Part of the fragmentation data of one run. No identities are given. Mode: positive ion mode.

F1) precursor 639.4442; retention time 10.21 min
- 117.095:582
- 361.222:485
- 389.253:730
- 409.269:508
- 419.263:630
- 424.275:539
- 447.295:978
- 453.295:602
- 482.316:488
- 505.336:742
- 563.378:739
- 593.388:484
- 621.420:781
- 639.436:10000

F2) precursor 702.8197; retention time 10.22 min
- 117.096:939
- 175.136:671
- 389.253:551
- 403.252:490
- 432.273:535
- 447.296:748
- 461.294:555
- 490.314:522
- 505.337:698
- 519.337:569
- 563.378:599
- 621.419:669
- 679.461:677
- 702.810:10000

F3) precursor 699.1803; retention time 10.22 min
- 117.095:10000
- 157.126:4329
- 175.136:7534
- 233.177:4448
- 389.254:6191
- 447.294:6934
- 505.336:5229
- 563.379:5352
- 621.418:5996
- 667.426:4382
- 679.463:5293
- 696.797:7666
- 697.131:9092
- 697.467:8550

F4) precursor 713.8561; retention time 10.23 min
- 117.095:6802
- 175.136:5322
- 233.179:3220
- 389.253:4700
- 447.296:5928
- 483.305:3259
- 505.336:4861
- 563.378:4421
- 621.420:5039
- 653.409:3403
- 679.461:4548
- 711.467:10000
- 711.807:9087
- 712.142:7383

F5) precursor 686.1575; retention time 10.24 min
- 99.085:3762
- 117.095:10000
- 157.126:4436
- 175.137:8599
- 233.178:3496
- 389.253:4619
- 447.296:6167
- 505.334:5078
- 563.380:4707
- 621.419:4927
- 679.464:4358
- 682.792:5225
- 683.127:6621
- 683.458:4023

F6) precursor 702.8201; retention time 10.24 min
- 117.096:803
- 175.136:545
- 380.248:486
- 389.253:698
- 432.272:652
- 447.294:876
- 461.295:675
- 490.314:524
- 505.335:779
- 519.334:533
- 563.378:681
- 621.421:715
- 679.462:789
- 702.810:10000

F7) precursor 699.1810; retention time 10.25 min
- 117.095:6562
- 175.136:5645
- 389.254:4473
- 432.272:3840
- 447.295:7266
- 461.294:4058
- 505.336:4966
- 563.378:5073
- 621.419:4775
- 667.425:3398
- 679.461:5449
- 696.798:9380
- 697.132:10000
- 697.466:7725

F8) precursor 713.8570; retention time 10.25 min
- 117.095:5684
- 175.137:4011
- 389.255:3826
- 447.294:4915
- 505.338:3926
- 563.377:4280
- 621.423:3337
- 679.462:4250
- 687.463:2878
- 687.801:5864
- 688.134:4348
- 711.471:10000
- 711.807:9370
- 712.143:6562

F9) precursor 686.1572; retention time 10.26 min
- 117.095:10000
- 157.125:4072
- 175.136:6626
- 389.252:5767
- 391.232:3953
- 447.293:7666
- 468.301:4033
- 505.336:6553
- 563.376:5947
- 621.418:5435
- 623.400:4045
- 679.460:5879
- 681.440:5210
- 683.125:4075

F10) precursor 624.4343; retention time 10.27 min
- 117.095:6972
- 375.237:5757
- 389.252:7786
- 431.280:6112
- 433.278:6492
- 447.294:10000
- 460.303:5332
- 489.322:4930
- 491.319:6147
- 505.335:7641
- 549.361:5417
- 563.378:6937
- 607.402:7101
- 621.417:7656

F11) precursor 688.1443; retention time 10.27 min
- 117.095:8278
- 175.136:7075
- 381.239:5556
- 389.253:7920
- 410.259:5898
- 439.280:6711
- 447.293:10000
- 468.301:7246
- 497.323:7059
- 505.335:7791
- 563.377:7925
- 621.417:7963
- 679.460:7797
- 681.442:5765

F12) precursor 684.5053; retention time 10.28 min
- 117.095:9082
- 175.136:6558
- 389.253:5571
- 439.279:4651
- 447.293:7720
- 468.301:4758
- 505.335:6641
- 563.379:6299
- 621.417:5513
- 679.461:6382
- 681.442:4915
- 682.122:6636
- 682.454:10000
- 682.790:5806

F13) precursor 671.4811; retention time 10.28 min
- 117.095:10000
- 157.125:5537
- 175.136:8584
- 389.251:6855
- 405.248:5435
- 417.267:4937
- 446.287:6133
- 447.293:9458
- 463.287:5938
- 505.335:9233
- 563.377:7852
- 621.419:6460
- 668.115:5884
- 668.453:8823

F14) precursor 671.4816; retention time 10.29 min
- 117.095:9663
- 157.126:4763
- 175.136:6455
- 389.252:7217
- 405.247:5112
- 446.286:4243
- 447.293:10000
- 463.289:5186
- 505.336:7729
- 563.377:6377
- 579.372:4233
- 621.419:6763
- 637.413:5410
- 668.452:4958

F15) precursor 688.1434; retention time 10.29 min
- 117.095:678
- 175.136:586
- 389.252:769
- 439.281:693
- 447.294:1078
- 468.301:705
- 497.323:691
- 505.337:921
- 526.343:543
- 563.377:713
- 621.419:830
- 679.461:812
- 681.442:593
- 688.133:10000

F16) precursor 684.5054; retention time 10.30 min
- 117.095:6929
- 175.136:5820
- 389.252:5122
- 410.259:4243
- 439.281:4534
- 447.293:6924
- 505.336:5938
- 563.378:5527
- 621.419:5122
- 679.460:6250
- 681.441:4531
- 682.120:8198
- 682.453:10000
- 682.791:6084

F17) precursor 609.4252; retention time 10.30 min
- 117.095:4142
- 175.136:3526
- 313.202:3157
- 331.212:2942
- 380.248:3904
- 389.252:7959
- 409.269:5429
- 438.290:5377
- 447.294:10000
- 467.310:3503
- 496.332:3688
- 505.337:8848
- 563.378:7444
- 564.382:2713

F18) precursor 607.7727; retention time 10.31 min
- 117.095:4739
- 175.135:3091
- 313.202:3118
- 331.213:2598
- 380.247:3096
- 389.253:7729
- 409.270:4792
- 438.291:4475
- 447.294:10000
- 467.312:4521
- 496.337:2639
- 505.335:8833
- 506.339:2666
- 563.376:7554

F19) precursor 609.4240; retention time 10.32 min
- 117.095:426
- 175.136:258
- 313.202:244
- 331.212:286
- 380.249:325
- 389.253:841
- 409.271:423
- 438.291:487
- 447.296:938
- 467.311:428
- 496.332:356
- 505.337:762
- 563.378:627
- 609.416:10000

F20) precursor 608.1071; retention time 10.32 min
- 117.095:3779
- 175.137:2810
- 313.199:3052
- 331.212:2937
- 371.242:2478
- 380.249:3418
- 389.254:8818
- 409.271:4358
- 438.290:4814
- 447.295:10000
- 467.310:4207
- 496.334:2820
- 505.337:7559
- 563.378:7559

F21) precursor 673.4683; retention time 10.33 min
- 117.096:772
- 175.137:494
- 388.246:503
- 389.254:813
- 409.269:510
- 446.288:699
- 447.295:1001
- 475.310:683
- 504.330:629
- 505.336:769
- 563.379:658
- 621.420:741
- 637.414:541
- 673.459:10000

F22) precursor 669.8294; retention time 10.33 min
- 117.095:7651
- 175.136:6250
- 389.253:7383
- 405.249:5317
- 409.269:4812
- 417.267:5015
- 446.288:5024
- 447.295:10000
- 463.291:5513
- 475.309:5225
- 505.336:9351
- 563.379:6968
- 621.420:7075
- 637.413:5186

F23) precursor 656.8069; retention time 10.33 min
- 117.095:8550
- 175.137:7173
- 361.222:4805
- 389.255:8179
- 419.264:5718
- 447.295:10000
- 453.295:5444
- 477.307:6187
- 505.338:8110
- 535.348:5249
- 563.381:8018
- 593.389:5752
- 621.422:7241
- 651.431:6279

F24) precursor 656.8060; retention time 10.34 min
- 117.095:7622
- 175.136:5103
- 389.252:6665
- 419.264:6250
- 424.274:5332
- 447.294:10000
- 453.296:4990
- 477.305:5444
- 505.336:9150
- 535.346:5376
- 563.377:7334
- 593.390:6421
- 621.419:7168
- 651.429:6577

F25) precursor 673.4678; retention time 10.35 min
- 117.095:625
- 175.136:549
- 388.245:559
- 389.253:869
- 405.247:538
- 417.269:616
- 446.287:650
- 447.294:1136
- 463.289:527
- 475.309:595
- 505.336:831
- 563.378:854
- 621.421:722
- 673.458:10000

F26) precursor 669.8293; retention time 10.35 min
- 117.095:8555
- 175.136:7661
- 389.252:7822
- 409.269:5088
- 446.288:5386
- 447.294:10000
- 463.290:5156
- 475.309:5210
- 505.336:7529
- 563.377:8252
- 621.418:7349
- 637.414:5264
- 667.445:6113
- 667.780:5688

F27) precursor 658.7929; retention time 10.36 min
- 117.095:803
- 389.254:728
- 419.263:646
- 424.276:649
- 447.295:1147
- 453.295:682
- 477.304:578
- 482.317:607
- 505.336:765
- 563.378:875
- 593.390:555
- 621.420:751
- 651.429:665
- 658.783:10000

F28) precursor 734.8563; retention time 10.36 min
- 99.085:4060
- 117.095:10000
- 133.090:3726
- 157.127:4934
- 175.136:7368
- 233.176:4321
- 389.253:3157
- 447.292:3611
- 563.376:3577
- 621.417:3823
- 679.462:3530
- 731.490:6001
- 731.825:5137
- 732.159:3149

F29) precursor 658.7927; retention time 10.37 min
- 117.095:6462
- 389.252:7500
- 409.269:5678
- 419.262:7130
- 424.275:6269
- 447.294:10000
- 453.295:6481
- 477.306:5726
- 482.316:6135
- 505.336:7611
- 535.345:5240
- 563.377:6731
- 621.418:7216
- 651.428:7279

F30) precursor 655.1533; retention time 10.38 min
- 117.095:8115
- 175.137:6851
- 389.253:8784
- 395.254:5732
- 419.263:8203
- 424.273:5947
- 447.294:10000
- 477.303:6357
- 505.335:8911
- 535.345:5435
- 563.377:8145
- 593.386:6294
- 621.418:8296
- 651.429:8213

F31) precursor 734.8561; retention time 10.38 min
- 99.085:4175
- 115.080:3911
- 117.095:10000
- 133.090:3557
- 157.125:3701
- 175.136:7036
- 233.177:5200
- 389.252:3835
- 447.293:4966
- 505.335:4114
- 563.376:4475
- 679.461:4805
- 731.490:4812
- 731.826:3804

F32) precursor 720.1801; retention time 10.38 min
- 99.085:5342
- 115.079:4211
- 117.095:10000
- 133.090:3904
- 157.125:5649
- 175.136:8511
- 233.178:5303
- 505.335:4446
- 651.431:4268
- 709.472:3972
- 716.813:7583
- 717.148:7554
- 717.484:5928
- 717.819:3828

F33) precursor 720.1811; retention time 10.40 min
- 99.085:6128
- 115.079:4302
- 117.095:10000
- 157.125:4827
- 175.136:7637
- 233.177:4934
- 447.294:5835
- 461.289:4041
- 505.334:4641
- 563.375:4370
- 621.417:4431
- 679.459:4895
- 716.813:6235
- 717.149:5552

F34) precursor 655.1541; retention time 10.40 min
- 117.095:8257
- 175.136:6558
- 389.252:7827
- 419.263:7461
- 424.273:5322
- 447.293:10000
- 453.294:5347
- 477.303:6147
- 482.315:5347
- 505.334:7988
- 563.376:7246
- 593.387:5791
- 621.419:7461
- 651.431:6626

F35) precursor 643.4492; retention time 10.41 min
- 117.095:7704
- 175.136:6143
- 375.236:6046
- 389.252:7845
- 402.260:5657
- 431.283:6488
- 433.278:7957
- 447.294:10000
- 491.318:6406
- 505.335:8643
- 549.360:5598
- 563.375:7301
- 607.403:5710
- 621.419:8468

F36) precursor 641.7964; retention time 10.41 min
- 117.095:7612
- 175.136:5830
- 389.251:7944
- 409.267:5342
- 433.278:7021
- 447.294:10000
- 460.302:4939
- 491.319:6919
- 505.336:7358
- 549.360:5776
- 563.376:7222
- 607.400:6157
- 621.419:7412
- 638.670:7612

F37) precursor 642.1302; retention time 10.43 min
- 117.094:6270
- 175.136:4370
- 389.252:6660
- 402.259:4380
- 431.280:4497
- 433.278:6460
- 447.293:10000
- 460.300:4841
- 491.317:5571
- 505.335:6963
- 549.360:5327
- 563.376:6045
- 607.401:5874
- 621.417:6890

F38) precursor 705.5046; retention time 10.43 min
- 115.079:4199
- 117.095:10000
- 157.125:4648
- 175.135:7412
- 233.177:4429
- 389.252:3704
- 447.293:4636
- 505.333:4375
- 563.374:3865
- 621.419:3977
- 679.460:4778
- 702.136:6187
- 702.473:6587
- 702.806:4663

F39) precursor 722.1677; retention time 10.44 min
- 117.094:9968
- 175.136:8699
- 389.253:8558
- 432.271:8923
- 438.289:6446
- 447.293:10000
- 461.290:7558
- 490.313:7821
- 505.334:8423
- 519.333:6654
- 548.354:7071
- 563.375:7090
- 621.417:8763
- 679.457:8724

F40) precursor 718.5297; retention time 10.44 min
- 117.094:9272
- 175.136:7754
- 389.251:4785
- 432.271:4741
- 447.293:7651
- 461.291:4631
- 490.311:4314
- 505.335:6196
- 563.374:5454
- 621.415:5918
- 679.458:6021
- 716.140:8540
- 716.475:10000
- 716.811:7949

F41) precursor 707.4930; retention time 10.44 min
- 117.094:8759
- 157.125:6279
- 175.136:7961
- 389.251:7056
- 409.267:6269
- 410.260:6172
- 447.292:10000
- 468.300:7455
- 497.322:6484
- 505.332:8710
- 526.342:5787
- 563.375:7129
- 621.417:6307
- 679.459:7288

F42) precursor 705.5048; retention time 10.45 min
- 99.085:4290
- 117.095:10000
- 175.136:5874
- 389.251:4910
- 439.280:3989
- 447.293:6294
- 468.300:3616
- 505.337:5229
- 563.377:4814
- 621.419:4800
- 623.400:3909
- 679.461:4531
- 681.441:3682
- 702.471:4150

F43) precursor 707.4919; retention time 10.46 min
- 117.095:10000
- 175.136:6662
- 389.252:6872
- 410.258:5698
- 438.288:5590
- 439.280:8173
- 447.294:9175
- 468.302:6796
- 497.323:6085
- 505.336:7741
- 563.376:6612
- 621.418:6329
- 679.460:7043
- 681.441:6494

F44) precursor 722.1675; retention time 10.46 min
- 117.095:9975
- 389.252:9737
- 403.251:7469
- 409.267:7663
- 432.271:9323
- 447.294:9211
- 461.291:9386
- 490.314:8797
- 505.335:9981
- 519.333:7820
- 548.356:7519
- 563.376:8941
- 621.419:8678
- 679.461:10000

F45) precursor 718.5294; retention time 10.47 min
- 117.095:7334
- 175.136:6606
- 389.252:5996
- 432.273:4653
- 447.294:7231
- 461.292:5840
- 490.313:5410
- 505.334:6094
- 563.378:5312
- 621.417:5757
- 679.460:5044
- 716.143:9307
- 716.476:10000
- 716.812:7739

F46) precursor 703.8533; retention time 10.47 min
- 117.094:10000
- 175.137:8311
- 389.252:6880
- 439.280:6880
- 447.294:8364
- 468.301:6440
- 497.323:6641
- 505.334:8057
- 563.377:6689
- 621.418:7646
- 679.459:6890
- 701.468:8403
- 701.803:9082
- 702.136:8662

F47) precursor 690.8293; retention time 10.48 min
- 117.095:10000
- 157.126:4336
- 175.137:6143
- 389.253:5713
- 405.249:4629
- 417.266:4548
- 446.289:4771
- 447.295:7490
- 505.337:6562
- 563.378:5430
- 621.419:5757
- 637.415:4519
- 679.463:6343
- 687.803:5562

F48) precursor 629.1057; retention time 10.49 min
- 117.095:494
- 175.137:411
- 331.213:328
- 380.249:464
- 389.254:842
- 409.270:587
- 438.290:567
- 447.294:1051
- 467.312:480
- 496.331:378
- 505.336:838
- 563.378:742
- 621.419:818
- 629.098:10000

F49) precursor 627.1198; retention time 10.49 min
- 117.095:5308
- 175.137:3904
- 313.202:3201
- 331.213:3132
- 380.247:3657
- 389.252:7690
- 409.269:5000
- 438.290:4707
- 447.294:10000
- 467.312:4775
- 496.334:3623
- 505.336:8320
- 563.379:6719
- 621.420:8418

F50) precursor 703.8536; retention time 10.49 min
- 117.095:10000
- 175.137:8145
- 389.254:7153
- 439.281:6299
- 447.293:8896
- 468.301:5684
- 505.336:6934
- 563.378:7173
- 621.420:7476
- 679.461:7827
- 681.441:5874
- 701.468:8423
- 701.804:8481
- 702.139:6953

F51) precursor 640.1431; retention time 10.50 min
- 117.095:7041
- 175.136:5410
- 375.238:5723
- 389.253:8770
- 402.261:5083
- 431.283:5747
- 433.280:9180
- 447.294:10000
- 491.320:6450
- 505.336:7974
- 549.363:5601
- 563.377:7402
- 607.405:6841
- 621.422:8926

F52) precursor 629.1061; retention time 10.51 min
- 117.095:482
- 175.137:332
- 313.201:316
- 380.248:463
- 389.254:724
- 409.270:569
- 438.290:516
- 447.294:1025
- 467.311:499
- 496.332:384
- 505.336:793
- 563.378:664
- 621.420:878
- 629.098:10000

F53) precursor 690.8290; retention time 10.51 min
- 117.095:10000
- 175.137:7173
- 389.253:6021
- 405.247:4856
- 446.288:5073
- 447.295:8735
- 463.289:5342
- 504.329:5005
- 505.336:8125
- 563.377:5396
- 579.373:4758
- 621.420:7891
- 637.416:5933
- 679.462:7222

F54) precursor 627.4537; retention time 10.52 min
- 117.095:4167
- 175.136:3389
- 313.200:2815
- 380.249:3977
- 389.253:7856
- 409.270:4983
- 438.291:5557
- 447.295:10000
- 467.312:4824
- 496.331:3167
- 505.336:7656
- 563.379:8184
- 621.420:8564
- 622.424:2930

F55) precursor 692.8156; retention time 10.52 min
- 117.095:661
- 175.136:523
- 389.252:720
- 417.265:619
- 438.290:525
- 446.288:613
- 447.294:912
- 475.307:672
- 504.329:578
- 505.337:759
- 563.379:679
- 621.419:660
- 679.461:727
- 692.806:10000

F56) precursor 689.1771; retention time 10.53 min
- 117.095:9434
- 175.137:8491
- 389.252:8237
- 405.248:5610
- 417.266:5708
- 446.287:6899
- 447.294:10000
- 475.307:7046
- 504.330:6060
- 505.337:8066
- 563.378:6880
- 621.419:8027
- 637.416:6460
- 679.460:8281

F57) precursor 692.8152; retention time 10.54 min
- 117.095:691
- 389.253:737
- 409.270:630
- 417.266:650
- 438.290:569
- 446.287:743
- 447.295:1006
- 475.308:754
- 504.329:578
- 505.336:778
- 563.379:684
- 621.419:734
- 679.461:802
- 692.807:10000

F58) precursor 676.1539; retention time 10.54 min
- 117.095:9097
- 175.136:7319
- 389.253:8076
- 419.264:6851
- 424.274:5327
- 447.295:10000
- 453.294:5269
- 477.306:6313
- 505.338:8530
- 535.347:5356
- 563.378:7324
- 621.422:8618
- 651.434:5962
- 673.122:6162

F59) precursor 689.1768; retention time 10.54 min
- 117.095:9150
- 175.136:7520
- 389.253:7954
- 405.249:6318
- 417.266:6040
- 446.287:7222
- 447.294:10000
- 463.289:5957
- 475.308:7480
- 504.330:6909
- 505.337:8267
- 563.378:8926
- 621.420:8013
- 679.462:9287

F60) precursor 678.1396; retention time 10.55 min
- 117.095:649
- 389.253:821
- 409.271:575
- 419.264:797
- 424.276:757
- 438.290:632
- 447.295:925
- 453.297:818
- 482.315:628
- 505.338:683
- 563.378:726
- 621.421:747
- 651.431:685
- 678.131:10000

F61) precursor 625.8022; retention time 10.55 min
- 117.096:3899
- 175.137:2891
- 331.212:2642
- 371.244:2583
- 380.249:4207
- 389.253:7119
- 409.270:5283
- 438.291:4836
- 447.295:10000
- 467.312:4702
- 496.332:3342
- 505.336:8120
- 563.379:7749
- 621.421:7476

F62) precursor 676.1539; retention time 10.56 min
- 117.095:7563
- 175.137:6172
- 389.255:7759
- 419.264:7427
- 447.295:10000
- 453.297:6328
- 477.306:6030
- 482.317:5288
- 505.337:8403
- 535.346:5571
- 563.380:7349
- 593.389:5806
- 621.421:7363
- 651.433:6611

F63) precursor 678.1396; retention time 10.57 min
- 117.096:691
- 389.255:631
- 395.254:586
- 409.270:551
- 419.264:778
- 424.275:592
- 447.295:857
- 453.296:720
- 482.318:617
- 505.338:712
- 563.380:624
- 621.420:638
- 651.432:579
- 678.131:10000

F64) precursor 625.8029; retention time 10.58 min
- 117.095:3657
- 175.137:3550
- 313.201:2727
- 371.243:2754
- 380.249:4102
- 389.253:6870
- 409.271:5059
- 438.290:4531
- 447.295:10000
- 467.313:4331
- 496.334:3713
- 505.337:7607
- 563.378:6992
- 621.421:8452

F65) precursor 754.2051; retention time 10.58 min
- 99.085:4897
- 115.079:4392
- 117.095:10000
- 133.090:4253
- 157.126:4824
- 175.137:9653
- 233.178:4519
- 447.296:4524
- 505.337:4241
- 563.379:4114
- 621.421:4509
- 750.504:4097
- 750.835:5371
- 751.175:5093

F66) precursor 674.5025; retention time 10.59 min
- 117.095:8374
- 389.252:7871
- 409.269:5913
- 419.263:7744
- 424.275:5845
- 438.290:5923
- 447.294:10000
- 453.295:6655
- 477.304:7002
- 482.315:6104
- 505.335:8354
- 563.378:8193
- 621.419:8135
- 651.429:7227

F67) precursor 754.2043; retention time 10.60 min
- 99.085:4146
- 115.079:3733
- 117.095:10000
- 157.126:4353
- 175.137:7627
- 233.177:3831
- 447.293:4265
- 505.336:4412
- 563.377:3779
- 621.418:3848
- 679.461:3918
- 737.502:3967
- 750.502:3894
- 750.834:4390

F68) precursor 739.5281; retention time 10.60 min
- 99.085:5210
- 115.080:4275
- 117.096:10000
- 157.126:4990
- 175.137:8921
- 233.177:4976
- 447.294:4695
- 563.377:4172
- 679.461:4504
- 709.474:4287
- 736.161:7905
- 736.497:8462
- 736.834:4272
- 737.501:5493

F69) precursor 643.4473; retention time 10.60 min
- 117.094:726
- 175.137:620
- 389.254:878
- 409.268:551
- 438.291:820
- 447.293:1064
- 467.308:804
- 491.320:609
- 505.336:970
- 549.361:549
- 563.375:707
- 621.417:1054
- 641.924:3506
- 643.439:10000

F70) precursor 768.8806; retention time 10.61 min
- 99.085:4756
- 117.095:10000
- 157.125:4756
- 175.137:6431
- 233.178:4976
- 389.251:5132
- 447.292:7627
- 505.330:7383
- 563.373:6841
- 621.417:6230
- 679.461:6016
- 737.505:6597
- 755.476:4370
- 765.510:3987

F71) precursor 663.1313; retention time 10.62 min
- 117.095:8329
- 389.252:8086
- 409.268:5801
- 431.279:7427
- 433.278:7239
- 438.291:6758
- 447.293:10000
- 460.302:7303
- 489.323:6364
- 491.319:6621
- 505.336:8951
- 563.377:7995
- 607.403:7092
- 621.419:7234

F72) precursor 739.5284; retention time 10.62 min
- 99.085:4487
- 115.079:5107
- 117.095:10000
- 157.126:6675
- 175.136:8965
- 233.177:5972
- 447.293:5918
- 461.291:4458
- 505.334:5693
- 563.378:4912
- 679.460:6099
- 736.159:6348
- 736.493:5425
- 737.501:6348

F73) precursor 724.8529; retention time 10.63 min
- 99.084:3633
- 115.080:3594
- 117.095:6748
- 175.136:5542
- 447.295:3950
- 453.296:3599
- 621.416:3735
- 651.427:3540
- 679.460:3525
- 709.472:4102
- 721.485:7637
- 721.820:10000
- 722.156:6313
- 722.487:3838

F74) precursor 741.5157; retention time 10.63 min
- 117.095:10000
- 175.136:7958
- 389.252:6969
- 432.271:8581
- 447.294:9038
- 461.292:6684
- 490.313:7188
- 505.337:6688
- 519.335:7228
- 548.353:7162
- 563.375:7188
- 621.418:7560
- 679.459:7984
- 737.502:7639

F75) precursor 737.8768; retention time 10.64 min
- 117.095:10000
- 175.136:7417
- 233.177:4143
- 389.252:3914
- 447.293:5317
- 461.292:4756
- 490.312:3992
- 505.336:5122
- 563.377:4604
- 621.419:4333
- 679.457:4971
- 735.493:6812
- 735.825:8804
- 736.157:6587

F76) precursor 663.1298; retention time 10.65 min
- 117.095:9073
- 375.237:6486
- 389.252:7976
- 402.262:6979
- 409.270:6426
- 431.283:8170
- 433.278:7318
- 447.294:10000
- 460.303:7652
- 491.320:7827
- 505.336:9651
- 563.378:7139
- 607.404:6545
- 621.419:9023

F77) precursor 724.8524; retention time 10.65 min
- 99.085:4246
- 117.095:10000
- 157.126:6631
- 175.136:8892
- 233.178:4158
- 389.252:4795
- 447.294:5557
- 505.338:5151
- 563.379:4407
- 621.418:4414
- 679.462:4177
- 681.441:3982
- 721.485:5952
- 721.821:5259

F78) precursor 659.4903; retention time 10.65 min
- 117.095:7695
- 375.238:5791
- 389.253:6772
- 402.261:5410
- 431.282:6323
- 433.278:6831
- 438.291:5371
- 447.294:10000
- 460.303:5874
- 491.321:6831
- 505.336:8271
- 563.377:6699
- 607.402:5581
- 621.421:7988

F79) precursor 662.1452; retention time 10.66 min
- 117.095:7817
- 375.237:5962
- 389.253:7051
- 431.280:6670
- 433.279:7583
- 438.290:5679
- 447.294:10000
- 489.324:5806
- 491.320:7363
- 505.336:8413
- 549.361:6079
- 563.377:8350
- 607.404:8198
- 621.419:7642

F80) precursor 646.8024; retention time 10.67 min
- 117.095:6152
- 175.136:3967
- 380.248:4387
- 389.252:6992
- 409.269:4863
- 438.289:5298
- 447.294:10000
- 467.311:4944
- 496.332:3506
- 505.335:8276
- 563.378:7285
- 621.419:8560
- 643.441:3972
- 643.772:3889

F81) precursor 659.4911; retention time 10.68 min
- 117.095:8364
- 175.137:6196
- 375.236:6689
- 389.252:8486
- 431.281:9028
- 433.277:7593
- 447.293:10000
- 460.302:6338
- 491.320:7319
- 505.334:8857
- 549.362:6416
- 563.375:7627
- 607.403:6968
- 621.419:8301

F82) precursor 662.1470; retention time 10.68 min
- 117.095:8135
- 389.252:7773
- 402.262:6011
- 409.269:6123
- 431.282:5850
- 433.279:8760
- 447.294:10000
- 460.303:7139
- 491.320:6436
- 505.335:8174
- 549.362:6733
- 563.377:7861
- 607.402:6621
- 621.418:8599

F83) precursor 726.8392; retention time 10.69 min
- 117.095:9921
- 175.136:7702
- 389.254:8890
- 409.268:8139
- 410.259:8139
- 438.289:7981
- 439.280:8826
- 447.294:8747
- 468.300:9635
- 497.323:10000
- 505.336:8855
- 563.375:8039
- 621.418:8103
- 679.462:9069

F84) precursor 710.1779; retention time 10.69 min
- 117.095:10000
- 157.126:6123
- 175.136:8809
- 233.177:5161
- 389.253:6279
- 447.293:7637
- 463.286:6377
- 505.335:6797
- 563.377:6821
- 621.418:6172
- 679.462:6396
- 695.459:5029
- 706.810:6021
- 707.145:9746

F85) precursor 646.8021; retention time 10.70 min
- 117.095:4854
- 175.136:3792
- 380.247:4314
- 389.251:8394
- 409.268:5078
- 438.289:5249
- 438.789:2866
- 447.292:10000
- 467.308:4849
- 496.331:3442
- 505.334:8101
- 525.352:2803
- 563.376:7690
- 621.417:8574

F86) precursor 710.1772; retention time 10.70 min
- 117.095:10000
- 157.125:4285
- 175.136:8086
- 233.177:4851
- 389.252:5273
- 446.287:5190
- 447.293:7798
- 475.308:4490
- 505.334:5884
- 563.375:5454
- 621.416:5449
- 637.411:4316
- 679.457:6826
- 695.452:4556

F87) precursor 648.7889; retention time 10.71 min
- 117.095:4777
- 380.248:5433
- 389.252:7818
- 409.268:7792
- 409.770:3473
- 438.289:7425
- 438.790:3440
- 447.293:10000
- 467.310:7215
- 496.330:5678
- 505.334:8329
- 525.351:3683
- 563.376:7569
- 621.418:9155

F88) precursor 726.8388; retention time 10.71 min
- 117.094:8568
- 175.135:6559
- 389.251:7084
- 409.268:6813
- 410.257:7465
- 439.280:7604
- 447.293:10000
- 467.307:6507
- 468.300:9440
- 497.321:8967
- 505.333:7592
- 526.342:6328
- 621.417:7113
- 679.457:8089

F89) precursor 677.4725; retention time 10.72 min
- 117.095:10000
- 175.136:5355
- 389.252:6766
- 409.269:5137
- 419.262:6684
- 424.272:4926
- 438.290:5512
- 447.291:6391
- 491.318:4746
- 505.334:7012
- 593.385:4836
- 621.416:5934
- 651.430:5430
- 665.442:5262

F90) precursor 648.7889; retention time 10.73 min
- 117.095:4854
- 175.136:3350
- 380.247:4848
- 389.250:7855
- 409.268:6834
- 438.288:6885
- 447.293:10000
- 467.309:5758
- 496.330:4924
- 496.831:3404
- 505.334:7690
- 525.351:3439
- 563.375:7411
- 621.417:7906

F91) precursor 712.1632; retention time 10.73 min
- 117.095:8017
- 175.136:6942
- 389.251:7796
- 417.266:7665
- 438.289:6963
- 446.287:10000
- 447.292:9787
- 475.305:8023
- 504.328:7831
- 505.333:8712
- 563.374:8354
- 621.417:8051
- 679.460:7245
- 695.453:7528

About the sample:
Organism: Mus musculus
MS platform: impact
Extract: 50% methanol
Health: healthy
Material: feces
Treatment: uninfected control
Latitude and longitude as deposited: 32.84 N, 117.26 W
Time: day 3 post-infection
Method: LC-MS C18 positive ESI, maXis Impact
Infection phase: post
Keywords: Chagas, fecal, Trypanosoma cruzi
Accession: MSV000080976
